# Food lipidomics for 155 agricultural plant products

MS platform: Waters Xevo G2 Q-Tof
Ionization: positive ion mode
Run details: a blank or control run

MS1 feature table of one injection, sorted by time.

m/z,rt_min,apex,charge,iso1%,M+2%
282.278,12.03,1.3e2,-,-,-
279.156,12.04,3.3e2,-,-,-
130.049,12.04,2.6e2,-,-,-
219.177,12.04,2.4e2,-,-,-
183.102,12.04,2.1e2,-,-,-
209.082,12.04,2.5e2,-,-,-
169.133,12.05,1.8e2,-,-,-
199.171,12.05,2.7e2,-,-,-
226.192,12.05,1.5e2,-,-,-
183.150,12.06,3.8e2,-,-,-
207.161,12.07,2.9e2,-,-,-
188.200,12.07,1.9e2,-,-,-
342.263,12.07,3.3e2,-,-,-
169.086,12.07,1.8e2,-,-,-
129.103,12.07,3.8e2,-,-,-
690.513,12.07,3.1e2,-,-,-
207.169,12.08,4.2e2,-,-,-
151.096,12.08,1.4e2,-,-,-
338.345,12.08,3.0e2,-,-,-
191.071,12.09,2.3e2,-,-,-
251.121,12.09,1.7e2,-,-,-
871.588,12.09,1.3e2,-,-,-
139.048,12.09,1.2e2,-,-,-
241.206,12.10,1.7e2,-,-,-
207.159,12.10,4.2e2,-,-,-
209.080,12.10,2.9e2,-,-,-
157.139,12.11,2.6e2,-,-,-
158.155,12.11,2.0e2,-,-,-
714.513,12.11,1.8e2,-,-,-
139.127,12.12,1.9e2,-,-,-
189.960,12.13,1.2e2,-,-,-
171.143,12.13,4.3e2,-,-,-
241.199,12.13,2.6e2,-,-,-
251.127,12.13,2.0e2,-,-,-
157.085,12.14,3.1e2,-,-,-
157.097,12.16,5.4e2,-,-,-
171.149,12.16,4.0e2,-,-,-
690.501,12.16,2.9e2,-,-,-
156.111,12.17,1.5e2,-,-,-
199.166,12.17,5.5e2,-,-,-
139.126,12.17,1.5e2,-,-,-
191.093,12.17,1.2e2,-,-,-
392.292,12.18,5.1e2,-,-,-
157.131,12.18,2.3e2,-,-,-
234.053,12.18,2.1e2,-,-,-
129.099,12.18,1.7e2,-,-,-
158.152,12.18,2.2e2,-,-,-
688.503,12.18,1.4e2,-,-,-
255.156,12.19,1.6e2,-,-,-
427.379,12.19,3.0e2,-,-,-
241.203,12.19,2.8e2,-,-,-
111.091,12.19,1.7e2,-,-,-
125.105,12.19,1.5e2,-,-,-
130.047,12.19,5.0e2,-,-,-
129.105,12.19,3.0e2,-,-,-
197.039,12.20,3.4e2,-,-,-
228.194,12.20,1.8e2,-,-,-
199.177,12.22,2.1e2,-,-,-
157.134,12.23,1.4e2,-,-,-
198.165,12.23,2.0e2,-,-,-
139.126,12.23,1.5e2,-,-,-
118.086,12.23,1.4e2,-,-,-
338.343,12.24,4.0e2,-,-,-
171.143,12.24,3.5e2,-,-,-
219.173,12.24,3.2e2,-,-,-
156.111,12.24,1.4e2,-,-,-
371.308,12.24,1.3e2,-,-,-
690.520,12.24,2.1e2,-,-,-
111.116,12.24,1.6e2,-,-,-
153.132,12.24,1.4e2,-,-,-
172.097,12.24,1.2e2,-,-,-
575.505,12.25,1.3e2,-,-,-
139.122,12.25,2.8e2,-,-,-
158.158,12.26,1.7e2,-,-,-
207.159,12.27,3.6e2,-,-,-
338.336,12.28,2.8e2,-,-,-
339.344,12.28,1.8e2,-,-,-
171.147,12.28,5.5e2,-,-,-
226.190,12.28,2.2e2,-,-,-
241.701,12.28,2.0e2,-,-,-
413.260,12.29,3.8e2,-,-,-
690.509,12.29,3.1e2,-,-,-
221.157,12.29,1.3e2,-,-,-
129.065,12.29,1.2e2,-,-,-
169.136,12.29,3.9e2,-,-,-
167.038,12.29,2.0e2,-,-,-
234.053,12.29,1.5e2,-,-,-
199.173,12.30,2.6e2,-,-,-
228.195,12.30,1.7e2,-,-,-
139.127,12.30,1.3e2,-,-,-
169.086,12.31,1.7e2,-,-,-
265.144,12.31,1.6e2,-,-,-
142.940,12.31,1.4e2,-,-,-
111.091,12.31,1.9e2,-,-,-
129.103,12.32,2.9e2,-,-,-
234.055,12.32,2.0e2,-,-,-
205.084,12.32,1.5e2,-,-,-
188.199,12.33,1.5e2,-,-,-
157.099,12.33,1.3e2,-,-,-
401.222,12.33,1.2e2,-,-,-
139.120,12.33,2.8e2,-,-,-
279.094,12.33,2.4e2,-,-,-
169.131,12.34,3.1e2,-,-,-
207.152,12.34,1.7e2,-,-,-
393.299,12.36,1.3e2,-,-,-
129.100,12.37,2.7e2,-,-,-
427.368,12.37,2.6e2,-,-,-
207.160,12.37,2.3e2,-,-,-
251.187,12.37,1.9e2,-,-,-
219.174,12.37,1.5e2,-,-,-
169.126,12.37,1.4e2,-,-,-
391.268,12.38,4.7e2,-,-,-
205.086,12.38,1.4e2,-,-,-
209.077,12.39,3.9e2,-,-,-
171.148,12.39,3.3e2,-,-,-
199.168,12.39,3.0e2,-,-,-
261.150,12.39,1.4e2,-,-,-
156.115,12.39,1.2e2,-,-,-
129.105,12.39,2.4e2,-,-,-
413.261,12.40,3.0e2,-,-,-
188.199,12.40,2.7e2,-,-,-
279.092,12.40,2.2e2,-,-,-
688.496,12.40,1.7e2,-,-,-
198.163,12.40,1.4e2,-,-,-
419.313,12.41,1.4e2,-,-,-
413.267,12.41,4.2e2,-,-,-
130.050,12.42,3.9e2,-,-,-
177.058,12.42,1.5e2,-,-,-
111.093,12.42,1.3e2,-,-,-
251.128,12.42,2.6e2,-,-,-
113.025,12.42,1.8e2,-,-,-
219.172,12.43,1.5e2,-,-,-
197.036,12.43,1.4e2,-,-,-
209.083,12.43,2.1e2,-,-,-
131.036,12.44,1.8e2,-,-,-
111.093,12.44,1.3e2,-,-,-
690.512,12.45,3.6e2,-,-,-
449.356,12.45,1.4e2,-,-,-
153.125,12.45,1.7e2,-,-,-
141.091,12.46,1.7e2,-,-,-
198.160,12.46,1.7e2,-,-,-
207.165,12.47,2.7e2,-,-,-
209.080,12.47,2.6e2,-,-,-
207.153,12.47,2.7e2,-,-,-
342.261,12.47,1.6e2,-,-,-
169.085,12.48,1.3e2,-,-,-
427.368,12.48,2.2e2,-,-,-
188.202,12.48,2.0e2,-,-,-
139.050,12.48,1.6e2,-,-,-
129.107,12.49,3.5e2,-,-,-
338.343,12.49,2.6e2,-,-,-
139.124,12.49,2.6e2,-,-,-
714.511,12.49,1.3e2,-,-,-
153.135,12.50,1.8e2,-,-,-
141.065,12.50,1.3e2,-,-,-
219.177,12.50,2.1e2,-,-,-
167.032,12.51,4.8e2,-,-,-
156.113,12.51,2.4e2,-,-,-
450.348,12.51,2.7e2,-,-,-
129.096,12.52,1.3e2,-,-,-
171.152,12.53,3.7e2,-,-,-
695.463,12.53,1.2e2,-,-,-
188.198,12.53,2.3e2,-,-,-
413.266,12.53,2.0e2,-,-,-
171.142,12.54,4.6e2,-,-,-
129.066,12.54,1.7e2,-,-,-
265.147,12.54,2.4e2,-,-,-
279.096,12.55,2.4e2,-,-,-
241.702,12.55,1.4e2,-,-,-
169.136,12.55,3.2e2,-,-,-
241.197,12.55,5.1e2,-,-,-
315.249,12.55,2.1e2,-,-,-
142.939,12.55,1.4e2,-,-,-
191.073,12.56,2.2e2,-,-,-
156.109,12.56,1.9e2,-,-,-
183.143,12.56,1.4e2,-,-,-
118.082,12.56,2.9e2,-,-,-
209.079,12.57,4.7e2,-,-,-
157.133,12.57,1.7e2,-,-,-
338.338,12.57,3.6e2,-,-,-
251.126,12.58,3.0e2,-,-,-
209.084,12.58,2.8e2,-,-,-
156.137,12.58,2.1e2,-,-,-
413.261,12.59,3.1e2,-,-,-
177.054,12.59,1.2e2,-,-,-
199.172,12.60,3.8e2,-,-,-
169.126,12.60,1.8e2,-,-,-
131.107,12.61,4.0e2,-,-,-
184.989,12.61,2.4e2,-,-,-
279.153,12.61,2.6e2,-,-,-
265.138,12.61,4.1e2,-,-,-
199.002,12.61,1.4e2,-,-,-
130.050,12.62,2.4e2,-,-,-
139.044,12.62,1.4e2,-,-,-
207.150,12.63,2.5e2,-,-,-
169.132,12.64,1.7e2,-,-,-
153.125,12.64,1.4e2,-,-,-
199.173,12.64,1.5e2,-,-,-
234.059,12.64,1.4e2,-,-,-
241.207,12.64,3.9e2,-,-,-
690.502,12.65,5.0e2,-,-,-
225.117,12.65,1.7e2,-,-,-
219.177,12.65,1.6e2,-,-,-
234.047,12.66,1.5e2,-,-,-
207.156,12.66,2.0e2,-,-,-
419.317,12.66,1.7e2,-,-,-
714.510,12.67,3.1e2,-,-,-
199.004,12.67,2.9e2,-,-,-
413.271,12.67,1.8e2,-,-,-
219.171,12.67,1.5e2,-,-,-
413.252,12.67,1.5e2,-,-,-
714.496,12.68,3.1e2,-,-,-
237.108,12.68,1.7e2,-,-,-
688.484,12.68,1.2e2,-,-,-
171.120,12.69,5.4e2,-,-,-
129.100,12.69,3.2e2,-,-,-
690.514,12.70,4.0e2,-,-,-
140.998,12.70,3.5e2,-,-,-
392.300,12.70,2.1e2,-,-,-
186.038,12.70,2.1e2,-,-,-
171.144,12.70,3.6e2,-,-,-
167.035,12.72,3.0e2,-,-,-
129.105,12.72,2.0e2,-,-,-
234.055,12.72,1.2e2,-,-,-
183.145,12.73,3.1e2,-,-,-
169.137,12.73,2.2e2,-,-,-
714.513,12.74,2.7e2,-,-,-
152.080,12.74,3.2e2,-,-,-
199.169,12.74,1.5e2,-,-,-
141.092,12.74,1.5e2,-,-,-
118.088,12.75,2.9e2,-,-,-
279.105,12.75,2.8e2,-,-,-
691.506,12.75,1.2e2,-,-,-
279.098,12.75,3.3e2,-,-,-
167.032,12.76,3.5e2,-,-,-
199.164,12.76,2.0e2,-,-,-
139.051,12.77,1.6e2,-,-,-
279.158,12.77,2.8e2,-,-,-
688.494,12.77,2.7e2,-,-,-
184.083,12.78,1.3e2,-,-,-
198.159,12.78,1.8e2,-,-,-
171.148,12.80,4.0e2,-,-,-
118.086,12.80,2.9e2,-,-,-
391.294,12.81,4.6e2,-,-,-
692.524,12.81,1.3e2,-,-,-
171.133,12.81,2.4e2,-,-,-
527.848,12.81,1.5e2,-,-,-
149.029,12.82,1.9e2,-,-,-
139.121,12.82,2.9e2,-,-,-
513.860,12.83,5.2e2,-,-,-
196.999,12.83,3.8e2,-,-,-
573.899,12.83,3.7e2,-,-,-
587.918,12.83,2.4e2,-,-,-
182.988,12.83,2.2e2,-,-,-
130.048,12.83,2.1e2,-,-,-
199.000,12.83,2.0e2,-,-,-
215.024,12.83,5.2e2,-,-,-
601.941,12.83,3.8e2,-,-,-
241.197,12.83,1.2e2,-,-,-
541.870,12.84,3.7e2,-,-,-
555.892,12.84,4.4e2,-,-,-
171.152,12.84,3.7e2,-,-,-
194.117,12.84,1.2e2,-,-,-
140.997,12.84,1.8e2,-,-,-
129.106,12.85,3.4e2,-,-,-
714.508,12.85,2.4e2,-,-,-
279.162,12.85,1.6e2,-,-,-
391.278,12.85,5.3e2,-,-,-
690.504,12.85,3.6e2,-,-,-
155.975,12.85,2.5e2,-,-,-
198.158,12.85,2.3e2,-,-,-
183.102,12.86,1.2e2,-,-,-
129.099,12.87,2.4e2,-,-,-
149.021,12.87,2.2e2,-,-,-
149.026,12.88,5.4e2,-,-,-
186.045,12.88,2.0e2,-,-,-
167.014,12.88,1.5e2,-,-,-
155.971,12.89,2.6e2,-,-,-
200.049,12.89,2.5e2,-,-,-
251.177,12.90,2.1e2,-,-,-
688.487,12.90,2.3e2,-,-,-
182.981,12.90,2.0e2,-,-,-
144.982,12.90,3.4e2,-,-,-
279.091,12.90,2.2e2,-,-,-
715.516,12.90,1.4e2,-,-,-
144.980,12.91,2.9e2,-,-,-
391.285,12.91,2.8e2,-,-,-
186.055,12.91,1.8e2,-,-,-
140.002,12.91,1.8e2,-,-,-
171.151,12.92,2.9e2,-,-,-
205.071,12.92,1.3e2,-,-,-
139.050,12.92,1.6e2,-,-,-
169.132,12.92,1.2e2,-,-,-
241.199,12.93,2.6e2,-,-,-
688.501,12.93,1.3e2,-,-,-
219.094,12.93,1.9e2,-,-,-
186.045,12.94,5.4e2,-,-,-
146.982,12.94,2.7e2,-,-,-
205.076,12.95,2.0e2,-,-,-
125.983,12.95,1.4e2,-,-,-
690.496,12.95,2.0e2,-,-,-
139.999,12.95,1.7e2,-,-,-
182.986,12.96,5.2e2,-,-,-
184.144,12.96,1.2e2,-,-,-
200.062,12.96,3.6e2,-,-,-
207.161,12.97,2.8e2,-,-,-
125.989,12.97,2.0e2,-,-,-
200.069,12.97,2.3e2,-,-,-
118.088,12.97,2.0e2,-,-,-
182.981,12.99,3.7e2,-,-,-
167.014,12.99,3.3e2,-,-,-
171.129,12.99,1.7e2,-,-,-
318.137,12.99,1.4e2,-,-,-
140.005,13.00,2.6e2,-,-,-
241.201,13.00,4.2e2,-,-,-
200.024,13.00,1.7e2,-,-,-
129.099,13.00,4.2e2,-,-,-
200.062,13.01,5.1e2,-,-,-
139.999,13.01,2.0e2,-,-,-
258.115,13.01,1.5e2,-,-,-
155.976,13.02,4.6e2,-,-,-
141.962,13.03,1.6e2,-,-,-
125.987,13.03,2.2e2,-,-,-
200.020,13.03,1.7e2,-,-,-
140.004,13.03,2.1e2,-,-,-
146.976,13.04,3.4e2,-,-,-
714.516,13.04,1.8e2,-,-,-
181.028,13.04,3.8e2,-,-,-
167.009,13.04,2.1e2,-,-,-
202.020,13.05,2.6e2,-,-,-
391.289,13.05,1.9e2,-,-,-
199.006,13.05,3.9e2,-,-,-
129.105,13.05,2.7e2,-,-,-
125.984,13.05,1.5e2,-,-,-
118.084,13.06,1.6e2,-,-,-
688.492,13.06,1.5e2,-,-,-
197.004,13.07,5.2e2,-,-,-
200.058,13.07,3.9e2,-,-,-
219.082,13.07,2.7e2,-,-,-
171.153,13.08,3.8e2,-,-,-
205.075,13.09,1.8e2,-,-,-
207.162,13.09,1.8e2,-,-,-
144.992,13.09,5.1e2,-,-,-
125.987,13.10,1.4e2,-,-,-
170.130,13.10,5.0e2,-,-,-
197.038,13.11,1.6e2,-,-,-
118.087,13.11,1.9e2,-,-,-
145.984,13.12,1.2e2,-,-,-
182.991,13.13,4.2e2,-,-,-
186.046,13.13,4.4e2,-,-,-
216.034,13.13,1.8e2,-,-,-
152.071,13.14,1.3e2,-,-,-
186.041,13.14,2.9e2,-,-,-
141.958,13.15,3.8e2,-,-,-
105.955,13.15,2.8e2,-,-,-
181.032,13.15,1.7e2,-,-,-
258.119,13.16,1.7e2,-,-,-
153.090,13.16,1.4e2,-,-,-
149.025,13.17,2.2e2,-,-,-
129.105,13.18,1.5e2,-,-,-
147.984,13.19,2.2e2,-,-,-
125.985,13.19,2.3e2,-,-,-
105.959,13.20,1.5e2,-,-,-
198.000,13.20,2.1e2,-,-,-
156.111,13.20,1.2e2,-,-,-
145.984,13.21,4.3e2,-,-,-
234.054,13.21,1.2e2,-,-,-
391.286,13.22,1.9e2,-,-,-
216.038,13.22,1.5e2,-,-,-
200.057,13.22,2.0e2,-,-,-
199.005,13.22,1.3e2,-,-,-
198.092,13.22,1.3e2,-,-,-
139.998,13.23,2.3e2,-,-,-
147.988,13.23,1.2e2,-,-,-
216.032,13.24,2.8e2,-,-,-
186.048,13.25,2.1e2,-,-,-
187.003,13.25,2.4e2,-,-,-
141.959,13.25,1.6e2,-,-,-
118.084,13.25,1.6e2,-,-,-
145.988,13.26,3.5e2,-,-,-
118.088,13.26,2.6e2,-,-,-
129.101,13.26,2.0e2,-,-,-
241.202,13.27,2.1e2,-,-,-
200.062,13.27,2.6e2,-,-,-
170.118,13.28,1.8e2,-,-,-
207.160,13.30,3.2e2,-,-,-
258.118,13.30,3.1e2,-,-,-
391.285,13.30,3.0e2,-,-,-
149.024,13.31,3.0e2,-,-,-
129.105,13.31,1.4e2,-,-,-
200.062,13.32,2.0e2,-,-,-
241.208,13.32,2.6e2,-,-,-
147.982,13.33,2.8e2,-,-,-
135.104,13.33,1.6e2,-,-,-
141.958,13.33,1.5e2,-,-,-
233.909,13.33,2.2e2,-,-,-
279.095,13.34,1.6e2,-,-,-
187.001,13.34,1.3e2,-,-,-
167.012,13.35,1.2e2,-,-,-
118.088,13.35,2.4e2,-,-,-
